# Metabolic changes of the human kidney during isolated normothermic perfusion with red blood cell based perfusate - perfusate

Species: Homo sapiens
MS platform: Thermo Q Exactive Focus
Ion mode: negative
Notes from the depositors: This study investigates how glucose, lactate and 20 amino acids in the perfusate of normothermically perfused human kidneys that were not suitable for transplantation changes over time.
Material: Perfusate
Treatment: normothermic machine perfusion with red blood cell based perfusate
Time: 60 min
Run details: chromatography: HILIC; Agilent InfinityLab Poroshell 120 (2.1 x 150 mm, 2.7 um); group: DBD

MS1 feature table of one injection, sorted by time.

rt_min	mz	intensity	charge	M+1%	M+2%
12.22	79.957	3.3e4	-	-	-
12.22	125.024	3.2e4	-	-	-
12.22	139.994	8.0e4	-	-	-
12.22	168.980	6.9e4	-	-	-
12.22	217.853	5.3e4	-	-	-
12.22	294.902	4.8e4	-	-	-
12.22	171.006	4.5e4	-	-	-
12.22	455.080	3.7e4	-	-	-
12.23	290.889	2.0e5	-	-	-
12.23	214.916	1.9e5	-	-	-
12.23	346.855	1.2e5	-	-	-
12.23	273.937	1.2e5	-	-	-
12.23	501.000	6.3e4	-	-	-
12.23	119.069	4.7e4	-	-	-
12.23	351.095	4.6e4	-	-	-
12.23	352.943	4.3e4	-	-	-
12.23	125.900	3.2e4	-	-	-
12.23	560.775	3.1e4	-	-	-
12.23	562.764	3.0e4	-	-	-
12.23	139.975	1.2e5	-	-	-
12.23	194.409	8.8e4	-	-	-
12.23	156.893	7.7e4	-	-	-
12.23	466.786	6.2e4	-	-	-
12.23	160.968	5.2e4	-	-	-
12.23	212.995	3.9e4	-	-	-
12.23	219.175	3.5e4	-	-	-
12.23	385.057	3.3e4	-	-	-
12.24	250.868	1.4e5	-	-	-
12.24	408.866	1.2e5	-	-	-
12.24	258.918	7.3e4	-	-	-
12.24	309.899	5.8e4	-	-	-
12.24	264.961	5.0e4	-	-	-
12.24	597.974	4.8e4	-	-	-
12.24	430.298	4.3e4	-	-	-
12.25	192.957	2.5e5	-	-	-
12.25	213.916	2.1e5	-	-	-
12.25	446.073	7.1e4	-	-	-
12.25	174.012	6.6e4	-	-	-
12.25	131.071	6.0e4	-	-	-
12.25	228.004	3.7e4	-	-	-
12.25	721.823	3.3e4	-	-	-
12.25	212.957	1.3e5	-	-	-
12.25	144.974	3.3e4	-	-	-
12.26	174.899	1.2e5	-	-	-
12.26	348.844	8.8e4	-	-	-
12.26	154.966	4.2e4	-	-	-
12.26	427.835	3.5e4	-	-	-
12.27	138.013	1.5e5	-	-	-
12.27	123.902	1.1e5	-	-	-
12.27	125.900	5.3e4	-	-	-
12.27	95.986	4.4e4	-	-	-
12.27	248.973	4.3e4	-	-	-
12.27	212.829	3.3e4	-	-	-
12.27	136.991	5.6e4	-	-	-
12.27	169.086	4.0e4	-	-	-
12.27	161.071	3.8e4	-	-	-
12.27	153.991	3.3e4	-	-	-
12.27	119.976	2.9e4	-	-	-
12.28	114.980	2.6e5	-	-	-
12.28	85.999	4.2e4	-	-	-
12.28	86.974	3.9e4	-	-	-
12.28	116.978	3.3e4	-	-	-
12.28	482.032	3.9e4	-	-	-
12.28	158.127	3.0e4	-	-	-
12.29	445.079	8.1e4	-	-	-
12.29	287.397	7.6e4	-	-	-
12.29	310.934	3.8e4	-	-	-
12.29	168.982	3.4e4	-	-	-
12.29	370.865	3.3e4	-	-	-
12.30	312.868	9.7e4	-	-	-
12.30	168.050	9.1e4	-	-	-
12.30	187.107	7.8e4	-	-	-
12.30	386.034	5.6e4	-	-	-
12.30	117.056	3.9e4	-	-	-
12.30	236.861	3.6e4	-	-	-
12.30	83.033	3.1e4	-	-	-
12.30	116.959	6.7e4	-	-	-
12.30	134.894	5.6e4	-	-	-
12.30	219.175	4.1e4	-	-	-
12.31	160.949	1.2e5	-	-	-
12.31	624.776	6.8e4	-	-	-
12.31	228.004	3.6e4	-	-	-
12.31	269.248	3.2e4	-	-	-
12.31	79.957	4.1e4	-	-	-
12.31	122.024	3.1e4	-	-	-
12.32	216.853	2.1e5	-	-	-
12.32	103.003	8.2e4	-	-	-
12.32	334.850	4.5e4	-	-	-
12.32	145.050	3.6e4	-	-	-
12.32	586.822	2.4e5	-	-	-
12.32	332.871	1.7e5	-	-	-
12.32	78.956	6.2e4	-	-	-
12.32	171.006	4.6e4	-	-	-
12.33	209.030	9.0e4	-	-	-
12.33	168.050	6.8e4	-	-	-
12.33	207.014	5.6e4	-	-	-
12.33	161.108	3.8e4	-	-	-
12.33	205.035	1.2e5	-	-	-
12.33	175.006	8.6e4	-	-	-
12.33	220.887	5.4e4	-	-	-
12.33	176.063	5.3e4	-	-	-
12.33	450.812	5.1e4	-	-	-
12.33	151.040	3.4e4	-	-	-
12.33	253.217	3.0e4	-	-	-
12.34	157.050	1.2e5	-	-	-
12.34	252.905	1.0e5	-	-	-
12.34	193.023	7.7e4	-	-	-
12.34	236.918	6.0e4	-	-	-
12.34	411.862	5.1e4	-	-	-
12.34	221.066	4.2e4	-	-	-
12.34	160.968	4.1e4	-	-	-
12.34	697.940	3.5e4	-	-	-
12.34	270.061	3.1e4	-	-	-
12.35	289.075	1.4e5	-	-	-
12.35	190.035	7.5e4	-	-	-
12.36	234.894	2.3e5	-	-	-
12.36	177.040	1.6e5	-	-	-
12.36	296.894	1.3e5	-	-	-
12.36	608.803	1.2e5	-	-	-
12.36	174.899	1.0e5	-	-	-
12.36	149.009	7.8e4	-	-	-
12.36	668.739	6.0e4	-	-	-
12.36	646.758	5.9e4	-	-	-
12.36	189.077	5.5e4	-	-	-
12.36	119.069	5.5e4	-	-	-
12.36	214.939	4.6e4	-	-	-
12.36	784.763	3.6e4	-	-	-
12.36	161.045	2.1e5	-	-	-
12.36	318.876	1.2e5	-	-	-
12.36	330.882	1.2e5	-	-	-
12.36	162.041	1.1e5	-	-	-
12.36	280.899	8.8e4	-	-	-
12.36	229.119	8.4e4	-	-	-
12.36	412.856	7.8e4	-	-	-
12.36	194.410	7.7e4	-	-	-
12.36	247.990	7.5e4	-	-	-
12.36	132.868	6.0e4	-	-	-
12.36	318.895	5.1e4	-	-	-
12.36	250.144	4.9e4	-	-	-
12.36	528.828	4.6e4	-	-	-
12.36	132.030	4.5e4	-	-	-
12.36	360.932	4.4e4	-	-	-
12.36	178.934	4.0e4	-	-	-
12.36	143.035	3.5e4	-	-	-
12.37	115.007	2.5e5	-	-	-
12.37	336.970	1.2e5	-	-	-
12.37	163.024	1.1e5	-	-	-
12.37	434.839	6.2e4	-	-	-
12.37	272.063	5.7e4	-	-	-
12.37	376.963	5.6e4	-	-	-
12.37	521.980	5.0e4	-	-	-
12.37	205.071	4.8e4	-	-	-
12.37	380.876	4.8e4	-	-	-
12.37	276.949	4.1e4	-	-	-
12.37	248.973	3.8e4	-	-	-
12.37	338.949	3.8e4	-	-	-
12.37	605.955	3.0e4	-	-	-
12.37	220.944	2.4e5	-	-	-
12.37	392.892	2.0e5	-	-	-
12.37	128.035	1.3e5	-	-	-
12.37	204.913	1.0e5	-	-	-
12.37	630.784	9.6e4	-	-	-
12.37	180.952	7.7e4	-	-	-
12.37	377.921	6.6e4	-	-	-
12.37	98.967	5.5e4	-	-	-
12.37	418.973	5.0e4	-	-	-
12.37	582.000	4.9e4	-	-	-
12.37	318.921	3.6e4	-	-	-
12.37	79.957	3.4e4	-	-	-
12.38	274.887	2.1e5	-	-	-
12.38	378.897	1.2e5	-	-	-
12.38	530.817	9.4e4	-	-	-
12.38	82.003	7.9e4	-	-	-
12.38	414.874	7.5e4	-	-	-
12.38	140.980	5.8e4	-	-	-
12.38	279.989	5.5e4	-	-	-
12.38	548.060	4.6e4	-	-	-
12.38	264.933	4.4e4	-	-	-
12.38	232.915	4.4e4	-	-	-
12.38	162.939	4.3e4	-	-	-
12.38	317.900	3.3e4	-	-	-
12.38	570.848	2.5e5	-	-	-
12.38	274.916	1.9e5	-	-	-
12.38	240.973	1.3e5	-	-	-
12.38	138.019	5.8e4	-	-	-
12.38	198.981	5.7e4	-	-	-
12.38	274.960	4.2e4	-	-	-
12.38	138.999	4.1e4	-	-	-
12.38	315.254	3.8e4	-	-	-
12.39	396.888	1.0e5	-	-	-
12.39	400.879	7.9e4	-	-	-
12.39	526.079	5.8e4	-	-	-
12.39	354.891	5.3e4	-	-	-
12.39	452.063	4.1e4	-	-	-
12.39	314.889	4.0e4	-	-	-
12.39	256.905	3.2e4	-	-	-
12.39	592.829	2.4e5	-	-	-
12.39	186.077	7.0e4	-	-	-
12.39	454.822	6.5e4	-	-	-
12.39	205.159	4.2e4	-	-	-
12.39	296.920	3.6e4	-	-	-
12.40	536.824	1.0e5	-	-	-
12.40	466.058	9.8e4	-	-	-
12.40	286.916	8.9e4	-	-	-
12.40	378.916	8.8e4	-	-	-
12.40	474.895	7.5e4	-	-	-
12.40	288.082	5.1e4	-	-	-
12.40	76.979	7.1e4	-	-	-
12.40	175.005	6.0e4	-	-	-
12.40	228.004	5.3e4	-	-	-
12.40	240.998	3.3e4	-	-	-
12.41	652.766	1.0e5	-	-	-
12.41	356.889	1.0e5	-	-	-
12.41	149.072	9.1e4	-	-	-
12.41	119.000	5.2e4	-	-	-
12.41	74.033	4.8e4	-	-	-
12.41	135.045	4.6e4	-	-	-
12.42	76.979	6.1e4	-	-	-
12.42	435.844	5.5e4	-	-	-
12.42	618.826	5.1e4	-	-	-
12.42	485.003	1.1e5	-	-	-
12.42	424.853	9.1e4	-	-	-
12.42	197.014	8.5e4	-	-	-
12.42	338.879	3.4e4	-	-	-
12.43	248.973	4.3e4	-	-	-
12.43	82.003	1.3e5	-	-	-
12.43	127.996	4.2e4	-	-	-
12.44	344.957	2.4e5	-	-	-
12.44	134.973	6.6e4	-	-	-
12.44	169.011	5.7e4	-	-	-
12.44	250.144	5.5e4	-	-	-
12.44	496.877	5.2e4	-	-	-
12.44	703.949	4.0e4	-	-	-
12.44	426.961	1.5e5	-	-	-
12.44	374.906	1.4e5	-	-	-
12.44	141.051	1.2e5	-	-	-
12.44	340.858	6.7e4	-	-	-
12.44	113.993	4.6e4	-	-	-
12.44	143.071	4.5e4	-	-	-
12.45	480.903	1.8e5	-	-	-
12.45	258.963	1.7e5	-	-	-
12.45	508.963	8.3e4	-	-	-
12.45	384.950	7.3e4	-	-	-
12.45	280.984	6.0e4	-	-	-
12.45	117.055	4.2e4	-	-	-
12.45	636.793	2.4e5	-	-	-
12.45	302.947	1.1e5	-	-	-
12.45	390.062	7.0e4	-	-	-
12.45	140.009	5.9e4	-	-	-
12.45	254.370	5.1e4	-	-	-
12.46	438.848	2.7e5	-	-	-
12.46	562.906	1.3e5	-	-	-
12.46	596.845	1.1e5	-	-	-
12.46	418.870	1.0e5	-	-	-
12.46	162.978	8.6e4	-	-	-
12.46	478.840	7.2e4	-	-	-
12.46	389.004	4.5e4	-	-	-
12.46	278.816	4.2e4	-	-	-
12.46	318.895	3.7e4	-	-	-
12.46	614.811	2.4e5	-	-	-
12.46	540.924	1.4e5	-	-	-
12.46	430.098	1.4e5	-	-	-
12.46	130.087	9.3e4	-	-	-
12.46	499.872	6.0e4	-	-	-
12.46	90.027	5.3e4	-	-	-
12.46	422.861	5.1e4	-	-	-
12.46	311.085	5.0e4	-	-	-
12.46	317.976	4.3e4	-	-	-
12.47	466.013	1.4e5	-	-	-
12.47	115.076	1.1e5	-	-	-
12.47	404.003	7.0e4	-	-	-
12.47	410.887	6.9e4	-	-	-
12.47	254.897	5.7e4	-	-	-
12.47	253.217	4.6e4	-	-	-
12.48	279.066	5.9e4	-	-	-
12.48	452.063	5.5e4	-	-	-
12.48	312.879	4.6e4	-	-	-
12.48	177.040	5.4e4	-	-	-
12.48	245.015	5.1e4	-	-	-
12.48	354.811	4.3e4	-	-	-
12.49	151.051	1.5e5	-	-	-
12.49	644.906	5.9e4	-	-	-
12.49	260.998	4.4e4	-	-	-
12.49	242.944	2.2e5	-	-	-
12.49	566.027	1.7e5	-	-	-
12.49	442.991	1.6e5	-	-	-
12.49	420.882	8.5e4	-	-	-
12.49	287.977	6.6e4	-	-	-
12.49	434.919	5.5e4	-	-	-
12.49	354.891	5.0e4	-	-	-
12.49	143.071	4.9e4	-	-	-
12.49	98.979	3.2e4	-	-	-
12.50	306.902	1.9e5	-	-	-
12.50	301.926	1.4e5	-	-	-
12.50	658.774	8.2e4	-	-	-
12.50	502.885	6.5e4	-	-	-
12.50	281.248	6.2e4	-	-	-
12.50	92.034	1.9e5	-	-	-
12.50	141.052	1.6e5	-	-	-
12.50	427.857	1.4e5	-	-	-
12.50	472.066	9.0e4	-	-	-
12.50	116.072	8.5e4	-	-	-
12.50	503.882	5.3e4	-	-	-
12.51	82.003	1.6e5	-	-	-
12.51	223.110	8.9e4	-	-	-
12.51	272.883	8.2e4	-	-	-
12.51	196.903	8.1e4	-	-	-
12.51	468.858	7.3e4	-	-	-
12.51	500.874	7.1e4	-	-	-
12.51	590.966	5.6e4	-	-	-
12.51	117.055	4.8e4	-	-	-
12.51	175.018	2.5e5	-	-	-
12.51	330.989	1.3e5	-	-	-
12.51	197.012	1.1e5	-	-	-
12.51	302.927	8.9e4	-	-	-
12.51	718.793	8.4e4	-	-	-
12.51	125.993	6.8e4	-	-	-
12.51	222.934	6.3e4	-	-	-
12.51	219.175	4.2e4	-	-	-
12.51	99.032	3.5e4	-	-	-
12.52	154.947	1.7e5	-	-	-
12.52	129.092	8.2e4	-	-	-
12.52	241.217	5.0e4	-	-	-
12.52	286.907	8.2e4	-	-	-
12.52	460.829	8.0e4	-	-	-
12.52	412.991	6.4e4	-	-	-
12.52	279.990	4.2e4	-	-	-
12.53	184.994	9.0e4	-	-	-
12.53	101.061	7.3e4	-	-	-
12.53	157.005	7.0e4	-	-	-
12.53	548.911	6.4e4	-	-	-
12.53	228.004	5.5e4	-	-	-
12.53	592.875	5.3e4	-	-	-
12.53	224.165	4.8e4	-	-	-
12.53	465.933	1.3e5	-	-	-
12.53	171.027	1.1e5	-	-	-
12.53	444.952	1.0e5	-	-	-
12.53	440.898	8.5e4	-	-	-
12.54	265.016	1.2e5	-	-	-
12.54	389.005	1.0e5	-	-	-
12.54	633.033	8.7e4	-	-	-
12.54	222.929	8.0e4	-	-	-
12.54	248.057	7.8e4	-	-	-
12.54	127.996	7.0e4	-	-	-
12.54	450.913	5.1e4	-	-	-
12.54	471.033	5.1e4	-	-	-
12.54	346.928	2.5e5	-	-	-
12.54	429.105	2.4e5	-	-	-
12.54	451.086	1.5e5	-	-	-
12.54	494.969	8.5e4	-	-	-
12.54	366.946	6.4e4	-	-	-
12.54	706.835	5.6e4	-	-	-
12.55	602.853	2.6e5	-	-	-
12.55	143.991	2.5e5	-	-	-
12.55	553.010	1.2e5	-	-	-
12.55	157.087	1.1e5	-	-	-
12.55	147.066	1.0e5	-	-	-
12.55	149.072	9.7e4	-	-	-
12.55	452.079	9.5e4	-	-	-
12.55	76.970	8.6e4	-	-	-
12.55	138.019	6.9e4	-	-	-
12.55	188.059	6.5e4	-	-	-
12.55	111.000	5.4e4	-	-	-
12.55	404.002	5.0e4	-	-	-
12.55	436.927	4.9e4	-	-	-
12.56	362.923	2.2e5	-	-	-
12.56	232.979	2.1e5	-	-	-
12.56	434.948	2.0e5	-	-	-
12.56	82.003	2.0e5	-	-	-
12.56	428.021	1.3e5	-	-	-
12.56	84.009	1.0e5	-	-	-
12.56	710.935	9.7e4	-	-	-
12.56	650.915	9.4e4	-	-	-
12.56	101.010	9.0e4	-	-	-
12.56	205.974	7.6e4	-	-	-
12.56	287.077	7.4e4	-	-	-
12.56	462.880	6.6e4	-	-	-
12.56	76.979	6.0e4	-	-	-
12.56	618.827	3.4e4	-	-	-
12.56	662.873	1.8e5	-	-	-
12.56	411.990	1.7e5	-	-	-
12.56	124.001	1.7e5	-	-	-
12.56	173.957	1.3e5	-	-	-
12.56	186.077	8.3e4	-	-	-
12.56	133.014	5.8e4	-	-	-
12.56	103.003	4.4e4	-	-	-
12.57	118.927	1.7e5	-	-	-
12.57	516.951	1.4e5	-	-	-
12.57	196.903	1.0e5	-	-	-
12.57	119.069	5.9e4	-	-	-
12.57	588.008	2.0e5	-	-	-
12.57	532.982	1.6e5	-	-	-
12.57	145.970	1.2e5	-	-	-
12.57	525.953	1.1e5	-	-	-
12.57	670.010	1.1e5	-	-	-
12.57	410.887	9.2e4	-	-	-
12.57	766.856	8.9e4	-	-	-
12.57	522.830	8.4e4	-	-	-
12.57	503.881	8.3e4	-	-	-
12.57	591.023	6.8e4	-	-	-
